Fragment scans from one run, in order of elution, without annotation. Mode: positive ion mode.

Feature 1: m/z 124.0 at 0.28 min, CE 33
67.9, 7
105.9, 5
106.8, 100
124.0, 55

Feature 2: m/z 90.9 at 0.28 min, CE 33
61.9, 6
72.9, 7
74.0, 3
90.9, 100

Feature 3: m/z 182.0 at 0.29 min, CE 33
133.1, 48
134.1, 100
135.0, 36
136.0, 6
163.1, 8
164.0, 27

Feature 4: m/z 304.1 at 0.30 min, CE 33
199.0, 16
286.8, 100

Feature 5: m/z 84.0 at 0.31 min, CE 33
83.0, 3
83.9, 100

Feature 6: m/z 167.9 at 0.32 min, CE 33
83.9, 7
85.0, 5
120.9, 32
122.0, 16
123.0, 5
135.0, 5
138.9, 13
140.1, 19
148.9, 31
149.9, 100
150.9, 49
168.0, 4

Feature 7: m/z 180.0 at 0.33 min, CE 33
123.0, 4
132.0, 10
132.9, 59
134.0, 69
135.1, 20
147.0, 7
150.9, 10
160.9, 16
161.9, 21
163.0, 100

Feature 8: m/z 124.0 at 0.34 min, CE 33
68.0, 7
106.9, 100
124.0, 55

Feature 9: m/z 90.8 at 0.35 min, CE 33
61.8, 5
72.9, 10
74.0, 3
90.9, 100

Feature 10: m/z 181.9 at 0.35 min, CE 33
133.1, 51
134.1, 100
135.1, 39
136.1, 5
163.0, 6
163.9, 23

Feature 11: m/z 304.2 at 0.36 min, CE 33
199.1, 21
286.4, 33
287.0, 100

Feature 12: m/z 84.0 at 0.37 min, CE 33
83.2, 6
83.8, 100

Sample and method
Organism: Nicotiana tabacum
Material: leaf
Method: LC-MS positive ion mode, Thermo LTQ
Strain: White Burley
Title: M-CMV infected Nicotiana tabacum
Repository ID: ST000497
